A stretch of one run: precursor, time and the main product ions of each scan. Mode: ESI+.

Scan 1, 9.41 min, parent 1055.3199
+++, >30%: 299.0614,91.0574,239.0952,355.0700,167.0556,73.0470,225.0426,285.0089,359.0283
++, 5-30%: 221.0846,149.0451,114.0733,300.0618,356.0732

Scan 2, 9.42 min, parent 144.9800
+++, >30%: 121.9661
++, 5-30%: 103.9555,62.9294,144.9821
+, <5%: 131.9617

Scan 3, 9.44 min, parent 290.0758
+++, >30%: 267.0585,290.0748
++, 5-30%: 265.0425,121.9662,163.0179,125.9975,166.9701,149.0131,288.0579,281.0763,151.1237,222.0024,144.9822
+, <5%: 137.8899

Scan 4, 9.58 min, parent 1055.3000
+++, >30%: 299.0611,239.0950,91.0574,355.0702,167.0553,73.0471,225.0432,359.0282
++, 5-30%: 114.0733,285.0093,300.0618,356.0708,149.0452,221.0842

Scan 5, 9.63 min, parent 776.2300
+++, >30%: 355.0701,91.0574,299.0611,285.0091,73.0471,359.0284,223.0637,167.0554,114.0732
++, 5-30%: 225.0427,371.1012,429.0894,59.0496,149.0450

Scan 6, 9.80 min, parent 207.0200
+++, >30%: 115.9641
++, 5-30%: 156.9908,133.9746,184.0016,165.9909,207.0177
+, <5%: 129.9797,116.9723

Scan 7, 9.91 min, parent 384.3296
+++, >30%: 384.3289
++, 5-30%: 92.0527
+, <5%: 229.8393,228.0774,169.7878,106.8472

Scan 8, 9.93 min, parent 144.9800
+++, >30%: 121.9662
++, 5-30%: 103.9556,62.9295,144.9822
+, <5%: 131.9617

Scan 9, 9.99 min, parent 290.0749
+++, >30%: 267.0589,290.0742
++, 5-30%: 265.0433,166.9698,125.9974,244.9041,139.9224,163.0183,151.1236,281.0758,267.9214
+, <5%: 181.9039,202.8932,182.7756

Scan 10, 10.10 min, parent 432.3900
+++, >30%: 165.0910,166.0944,164.0832,432.3864
++, 5-30%: 167.0965,206.1259,205.1223
+, <5%: 164.1149

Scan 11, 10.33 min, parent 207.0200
+++, >30%: 115.9641
++, 5-30%: 156.9907,133.9746,184.0017,207.0176,165.9907
+, <5%: 165.1141,129.9799,116.9727

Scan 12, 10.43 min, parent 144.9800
+++, >30%: 121.9661
++, 5-30%: 103.9555,62.9294,144.9821

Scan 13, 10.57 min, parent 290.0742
+++, >30%: 267.0588,290.0742
++, 5-30%: 163.0178,244.9048,265.0428,150.9927,166.9697,139.9226,125.9972,281.0739,288.0570,144.9816
+, <5%: 266.9358,121.9658

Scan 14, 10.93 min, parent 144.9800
+++, >30%: 121.9662
++, 5-30%: 103.9556,62.9295,144.9822

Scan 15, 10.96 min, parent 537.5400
+++, >30%: 282.2786
++, 5-30%: 281.2944,299.3055
+, <5%: 282.3091,283.2797

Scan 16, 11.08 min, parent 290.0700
+++, >30%: 267.0588,290.0740,244.9039
++, 5-30%: 267.9208,265.0429,166.9703,266.9360,121.9662,202.8937,150.9927,243.9203,125.9975,163.0178,144.9820

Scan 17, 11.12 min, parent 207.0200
+++, >30%: 115.9641
++, 5-30%: 156.9908,133.9747,207.0176,184.0017,165.9912
+, <5%: 129.9795,166.0842,116.9731

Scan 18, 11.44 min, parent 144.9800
+++, >30%: 121.9661
++, 5-30%: 103.9556,62.9295,144.9821

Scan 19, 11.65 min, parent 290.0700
+++, >30%: 267.0584,244.9036
++, 5-30%: 267.9205,265.0430,243.9203,125.9974,163.0181,202.8938,151.1232,121.9659,288.0581,166.9698,149.0131,150.9930

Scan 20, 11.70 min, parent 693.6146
+++, >30%: 693.6213,675.6011,59.0495,69.0449,439.3176
++, 5-30%: 171.0138,676.6085,89.0598,677.5785,57.0340,117.0909,153.0019,87.0440,291.1711

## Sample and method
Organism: Mus musculus
Mass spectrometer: Q Exactive
Preparation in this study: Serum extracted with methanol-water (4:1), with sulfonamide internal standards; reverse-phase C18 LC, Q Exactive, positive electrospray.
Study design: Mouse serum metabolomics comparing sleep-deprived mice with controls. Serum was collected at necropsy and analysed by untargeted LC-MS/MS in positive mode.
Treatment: sleep deprivation
Extract: methanol-water (4:1)
Material: serum
Strain: C57BL/6N
Method: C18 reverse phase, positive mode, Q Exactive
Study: ONR Primary - plasma
Tags: sleep, GNPS, plasma, metabolomics
Accession: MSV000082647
